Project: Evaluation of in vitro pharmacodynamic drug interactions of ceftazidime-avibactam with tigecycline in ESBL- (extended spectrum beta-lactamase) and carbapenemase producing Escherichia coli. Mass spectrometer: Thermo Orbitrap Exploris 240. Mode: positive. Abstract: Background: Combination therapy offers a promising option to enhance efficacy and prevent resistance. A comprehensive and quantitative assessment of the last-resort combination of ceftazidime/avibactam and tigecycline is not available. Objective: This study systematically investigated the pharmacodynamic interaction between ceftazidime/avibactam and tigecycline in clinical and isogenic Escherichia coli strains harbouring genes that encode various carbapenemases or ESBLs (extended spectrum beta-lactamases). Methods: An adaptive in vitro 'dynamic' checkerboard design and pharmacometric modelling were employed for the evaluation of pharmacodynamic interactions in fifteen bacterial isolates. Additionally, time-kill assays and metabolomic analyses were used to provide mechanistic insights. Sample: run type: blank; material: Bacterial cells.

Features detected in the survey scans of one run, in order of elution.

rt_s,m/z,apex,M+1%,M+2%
554,307.1648,4.8e4,-,-
554,182.1174,4.7e4,-,-
554,250.1184,3.4e4,-,-
555,118.1224,3.3e4,-,-
555,208.1079,3.3e4,-,-
556,132.0653,1.5e6,-,-
556,144.1017,3.5e5,-,-
556,117.0675,7.5e4,-,-
556,275.1059,3.2e4,-,-
557,116.0678,1.7e5,-,-
557,317.1493,4.7e4,-,-
557,131.0531,3.5e4,-,-
558,116.0730,1.6e5,-,-
558,397.2543,3.8e4,-,-
559,302.2071,6.5e4,-,-
559,180.1018,4.3e4,-,-
559,122.0628,3.8e4,-,-
559,166.0906,3.3e4,-,-
560,237.1232,8.1e4,-,-
560,228.4186,5.5e4,-,-
560,195.0875,3.4e4,-,-
560,259.1073,3.2e4,-,-
561,565.5659,7.4e4,-,-
561,253.1544,4.6e4,-,-
561,234.1527,4.2e4,-,-
561,286.1759,3.5e4,-,-
561,219.0763,3.3e4,-,-
562,210.0953,6.2e4,-,-
562,424.3628,4.0e4,-,-
562,183.0915,3.8e4,-,-
563,195.1227,8.0e4,-,-
563,356.2177,6.6e4,-,-
563,190.1436,3.7e4,-,-
563,279.0930,3.5e4,-,-
564,116.0881,5.3e4,-,-
564,144.9820,3.4e4,-,-
565,194.0922,3.9e4,-,-
565,117.0765,3.8e4,-,-
565,186.1124,3.4e4,-,-
565,166.0531,6.8e4,-,-
565,319.2012,3.3e4,-,-
566,102.1276,2.4e5,-,-
566,247.1111,7.7e4,-,-
566,70.0657,5.8e4,-,-
566,188.0916,3.5e4,-,-
566,214.1185,3.4e4,-,-
567,120.0654,1.8e6,-,-
567,132.0653,1.4e6,-,-
567,277.1543,5.5e4,-,-
567,212.1109,4.0e4,-,-
567,200.1644,3.5e4,-,-
567,135.0274,3.3e4,-,-
568,144.0653,2.4e5,-,-
568,124.0867,6.6e4,-,-
568,526.4307,3.5e4,-,-
568,96.0443,3.4e4,-,-
569,494.8112,2.5e5,-,-
569,470.8114,1.8e5,-,-
569,537.5347,8.9e4,-,-
569,381.8739,7.5e4,-,-
569,386.8292,6.3e4,-,-
569,610.6236,4.4e4,-,-
569,212.1061,3.4e4,-,-
569,282.1446,3.3e4,-,-
570,252.1705,3.4e4,-,-
571,132.0653,1.5e6,-,-
571,98.0599,1.5e5,-,-
571,98.0711,1.2e5,-,-
571,231.1337,4.6e4,-,-
571,109.0759,3.7e4,-,-
571,194.0923,3.6e4,-,-
571,168.0914,3.2e4,-,-
572,74.0963,6.5e5,-,-
572,116.1432,5.3e4,-,-
572,228.4187,5.1e4,-,-
572,263.1423,5.1e4,-,-
572,151.0864,4.2e4,-,-
572,168.0766,3.7e4,-,-
573,332.2289,7.8e4,-,-
573,306.3062,5.4e4,-,-
574,480.3525,5.8e4,-,-
574,68.0493,3.6e4,-,-
576,245.1494,8.4e4,-,-
576,203.1025,5.1e4,-,-
576,275.1059,3.6e4,-,-
577,494.8113,3.9e5,-,-
577,470.8115,2.4e5,-,-
577,148.0774,7.5e4,-,-
577,527.8488,7.2e4,-,-
577,106.0683,3.6e4,-,-
578,116.0872,6.3e4,-,-
578,490.8164,5.1e4,-,-
578,125.1071,4.2e4,-,-
578,342.1478,3.6e4,-,-
578,132.0653,1.5e6,-,-
578,74.0963,6.4e5,-,-
578,145.1698,1.5e5,-,-
578,168.1018,4.9e4,-,-
578,133.0987,3.5e4,-,-
579,111.0916,8.8e4,-,-
579,273.1385,4.9e4,-,-
579,194.1286,3.3e4,-,-
580,72.0806,1.8e6,-,-
580,200.1109,3.7e4,-,-
580,103.0582,3.5e4,-,-
580,122.0708,3.2e4,-,-
582,214.1184,3.8e4,-,-
582,414.7848,3.3e4,-,-
583,158.9123,9.6e4,-,-
583,171.1854,4.2e4,-,-
584,243.0796,3.7e4,-,-
585,482.4046,5.4e4,-,-
585,75.0996,4.1e4,-,-
586,132.0653,1.5e6,-,-
586,184.9854,3.7e4,-,-
587,74.0599,7.2e5,-,-
587,709.5138,5.3e4,-,-
588,252.1439,6.2e4,-,-
588,110.0711,5.0e4,-,-
588,438.3786,4.5e4,-,-
589,90.0548,1.6e6,-,-
589,145.1051,4.6e4,-,-
589,132.1044,4.0e4,-,-
589,234.1527,4.0e4,-,-
589,257.1970,3.5e4,-,-
590,84.0806,2.7e5,-,-
590,257.1688,5.3e4,-,-
590,190.1437,3.5e4,-,-
590,261.1268,3.4e4,-,-
590,582.5925,5.1e4,-,-
590,420.7928,3.9e4,-,-
591,122.0828,2.1e5,-,-
591,157.1334,5.6e4,-,-
591,360.3622,4.6e4,-,-
591,294.8354,4.2e4,-,-
591,133.0984,4.2e4,-,-
591,241.1181,4.1e4,-,-
591,269.1494,3.3e4,-,-
592,228.1956,5.4e4,-,-
592,208.1079,3.3e4,-,-
593,76.0392,1.8e5,-,-
593,134.0710,7.0e4,-,-
593,286.1758,3.9e4,-,-
593,367.2015,3.5e4,-,-
593,135.0274,3.4e4,-,-
593,68.0493,3.3e4,-,-
594,97.0759,9.4e4,-,-
594,188.0705,3.4e4,-,-
594,222.1235,3.3e4,-,-
595,240.1421,4.8e4,-,-
595,169.0606,4.4e4,-,-
595,102.0912,4.1e4,-,-
596,147.0763,5.2e4,-,-
596,226.1799,3.3e4,-,-
597,209.1030,3.7e4,-,-
597,81.0446,3.2e4,-,-
598,74.0599,6.5e5,-,-
598,106.0497,4.8e5,-,-
598,414.7848,4.0e4,-,-
598,236.1391,3.9e4,-,-
598,282.1445,3.8e4,-,-
599,273.1268,3.9e4,-,-
599,257.1970,3.6e4,-,-
599,131.0530,3.3e4,-,-
600,144.0653,2.2e5,-,-
600,161.0919,4.4e4,-,-
600,194.0922,3.9e4,-,-
600,283.1751,3.5e4,-,-
601,144.1017,3.8e5,-,-
601,148.0773,7.3e4,-,-
601,244.1735,5.2e4,-,-
601,146.0810,2.2e5,-,-
601,104.1069,3.6e4,-,-
602,74.0963,5.9e5,-,-
602,100.1119,1.8e5,-,-
602,708.5103,7.9e4,-,-
602,247.1287,5.1e4,-,-
602,178.1225,4.5e4,-,-
602,186.1235,3.8e4,-,-
602,259.1110,3.5e4,-,-
602,131.0490,3.3e4,-,-
602,188.1280,3.3e4,-,-
603,116.0883,6.0e4,-,-
603,167.0815,4.9e4,-,-
603,538.5382,4.0e4,-,-
603,253.1180,3.7e4,-,-
604,141.1133,5.8e4,-,-
604,286.1759,4.2e4,-,-
604,219.0763,3.4e4,-,-
604,250.1184,3.4e4,-,-
604,190.1436,3.3e4,-,-
605,76.0755,8.7e4,-,-
605,192.1018,5.9e4,-,-
605,76.0940,4.9e4,-,-
605,140.0704,4.3e4,-,-
605,122.0854,3.5e4,-,-
606,117.0738,1.1e6,3,-
606,181.0970,1.3e5,-,-
606,216.1342,4.2e4,-,-
606,225.1596,4.0e4,-,-
606,159.1239,3.6e4,-,-
607,132.0653,1.5e6,-,-
607,115.0865,4.8e5,15,-
607,195.1227,9.4e4,-,-
607,260.1238,6.6e4,-,-
607,175.0864,3.3e4,-,-
608,307.1649,4.4e4,-,-
608,133.0984,3.4e4,-,-
609,170.1286,3.4e4,-,-
609,194.1287,3.3e4,-,-
610,84.0806,2.8e5,-,-
610,184.1331,5.5e4,-,-
611,74.0599,7.5e5,-,-
611,202.2276,1.1e5,-,-
611,130.1588,6.3e4,-,-
611,288.1915,4.9e4,-,-
611,134.0349,4.3e4,-,-
611,186.0160,3.2e4,-,-
612,158.1174,4.9e5,-,-
612,209.1031,4.3e4,-,-
612,103.0541,4.2e4,-,-
612,96.0443,4.0e4,-,-
613,171.1854,3.8e4,-,-
613,742.3650,3.7e4,-,-
614,228.4186,6.3e4,-,-
614,109.0759,4.4e4,-,-
614,85.0759,3.7e4,-,-
614,61.0105,4.1e4,-,-
614,493.1240,3.8e4,-,-
615,194.0923,3.7e4,-,-
616,116.0679,1.9e5,-,-
616,148.0774,7.2e4,-,-
616,184.9854,6.2e4,-,-
616,132.0984,6.0e4,-,-
617,90.0548,1.8e6,-,-
617,100.0756,5.7e5,-,-
617,249.1344,6.1e4,-,-
617,195.0875,3.7e4,-,-
617,283.1320,3.6e4,-,-
617,241.1182,3.5e4,-,-
618,132.0653,1.6e6,-,-
618,104.0705,1.1e6,-,-
618,228.4163,7.0e4,-,-
619,74.0599,7.0e5,-,-
619,131.0490,4.1e4,-,-
619,495.2458,3.6e4,-,-
619,526.4307,3.5e4,-,-
620,227.1582,5.0e4,-,-
620,114.1276,4.1e4,-,-
620,135.0274,4.0e4,-,-
621,84.0806,3.1e5,-,-
621,122.0786,1.3e5,-,-
621,122.0780,9.1e4,-,-
621,166.0973,4.1e4,-,-
622,245.1130,1.1e5,-,-
622,297.8971,8.6e4,-,-
622,123.0780,6.5e4,-,-
622,209.1283,4.3e4,-,-
622,208.1079,3.8e4,-,-
622,371.8646,3.3e4,-,-
623,494.8112,1.1e6,-,-
623,133.0984,3.6e4,-,-
623,258.1446,3.4e4,-,-
623,261.1269,3.3e4,-,-
624,117.0675,8.7e4,-,-
624,162.0760,4.8e4,-,-
624,134.0710,4.7e4,-,-
624,376.8199,3.7e4,-,-
624,178.1224,3.5e4,-,-
624,279.0930,3.3e4,-,-
625,74.0599,7.4e5,-,-
625,106.0497,4.1e5,-,-
625,125.9860,2.9e5,-,-
625,269.1493,3.8e4,-,-
626,116.0679,1.6e5,-,-
626,161.0919,4.2e4,-,-
627,218.9745,1.1e5,-,-
627,166.0907,3.9e4,-,-
627,212.1109,3.9e4,-,-
627,132.0653,1.5e6,-,-
627,228.4175,6.8e4,-,-
627,179.0926,5.4e4,-,-
627,356.2541,4.7e4,-,-
627,116.0897,4.2e4,-,-
628,292.9418,5.9e4,-,-
628,338.2071,5.6e4,-,-
629,148.0774,9.5e4,-,-
630,74.0963,5.4e5,-,-
630,184.9853,1.7e5,-,-
630,494.8112,1.5e5,-,-
630,470.8113,6.0e4,-,-
630,198.1316,4.1e4,-,-
631,319.2011,3.5e4,-,-
631,296.1964,3.3e4,-,-
632,115.0865,5.3e5,-,-
633,239.1137,5.9e4,-,-
633,684.2016,5.2e4,-,-
633,103.0582,3.8e4,-,-
633,253.1181,3.6e4,-,-
633,84.9596,3.4e4,-,-
633,286.1759,3.2e4,-,-
634,117.0738,1.0e6,-,-
634,236.1391,4.0e4,-,-
634,141.0657,3.8e4,-,-
635,132.0653,1.6e6,-,-
635,74.0599,7.9e5,-,-
635,106.0497,5.0e5,-,-
635,180.8943,6.1e4,-,-
636,167.0126,1.8e5,-,-
636,212.1392,5.5e4,-,-
637,212.1061,4.1e4,-,-
637,151.0575,3.2e4,-,-
638,438.3785,4.8e4,-,-
638,175.0864,3.9e4,-,-
639,166.0906,3.8e4,-,-
639,255.1531,3.8e4,-,-
639,279.0930,3.5e4,-,-
639,628.1934,3.2e4,-,-
639,74.0963,5.0e5,-,-
639,117.0765,4.4e4,-,-
640,200.1109,3.6e4,-,-
641,132.0653,1.6e6,-,-
641,158.0922,5.7e4,-,-
641,495.2461,4.7e4,-,-
641,269.1493,3.4e4,-,-
642,317.1492,3.4e4,-,-
643,132.0984,5.8e4,-,-
643,89.0708,4.1e4,-,-
643,273.1268,3.7e4,-,-
643,154.0973,3.4e4,-,-
643,62.0599,3.4e4,-,-
644,494.8113,1.7e5,-,-
644,271.2014,4.4e4,-,-
644,273.1384,3.2e4,-,-
645,166.0973,3.5e4,-,-
646,276.1704,9.8e4,-,-
647,84.0806,3.0e5,-,-
647,186.1235,4.4e4,-,-
647,131.0530,4.2e4,-,-
648,74.0963,5.2e5,-,-
648,122.0993,4.8e4,-,-
648,424.3630,3.2e4,-,-
649,494.8113,3.9e5,-,-
649,470.8113,1.8e5,-,-
649,490.8167,1.2e5,-,-
649,488.8217,7.0e4,-,-
650,263.1423,5.4e4,-,-
650,76.0940,4.4e4,-,-
650,168.0917,3.9e4,-,-
650,117.0765,3.6e4,-,-
651,147.1126,5.8e5,-,-
651,184.9855,4.0e5,-,-
651,121.0646,1.1e5,-,-
651,227.1753,3.2e4,-,-
651,61.0105,4.4e4,-,-
652,304.1653,8.5e4,-,-
652,105.0738,8.5e4,-,-
652,288.2028,5.0e4,-,-
652,168.0766,3.9e4,-,-
652,468.3890,3.6e4,-,-
653,190.1266,6.8e4,-,-
653,166.0887,6.0e4,-,-
653,214.1184,4.1e4,-,-
653,156.1129,3.9e4,-,-
653,160.0603,3.7e4,-,-
653,212.1028,3.7e4,-,-
653,283.1750,3.6e4,-,-
653,180.1018,3.2e4,-,-
654,119.1177,4.4e4,-,-
655,117.0741,9.3e5,4,-
655,116.0875,6.2e4,-,-
655,102.0912,3.7e4,-,-
655,112.1120,3.5e4,-,-
656,74.0599,7.9e5,-,-
656,148.0603,2.6e5,-,-
656,228.4166,7.2e4,-,-
656,271.1286,3.5e4,-,-
657,106.0497,4.7e5,-,-
657,223.1075,5.1e4,-,-
657,244.1734,4.9e4,-,-
657,495.9147,3.7e4,-,-
658,240.1421,3.9e4,-,-
659,184.9854,2.8e5,-,-
659,494.8114,2.3e5,-,-
659,470.8111,1.2e5,-,-
659,306.3062,6.2e4,-,-
659,452.3943,4.6e4,-,-
659,275.1058,3.4e4,-,-
659,154.0973,3.4e4,-,-
660,122.0782,1.0e5,-,-
660,292.1653,6.3e4,-,-
660,304.1763,3.5e4,-,-
660,122.0709,3.2e4,-,-
661,132.0654,1.6e6,-,-
661,139.1228,3.7e4,-,-
661,134.0710,3.5e4,-,-
663,116.0720,3.6e5,13,-
663,243.1894,7.5e4,-,-
663,116.0748,4.5e4,-,-
663,195.0875,4.2e4,-,-
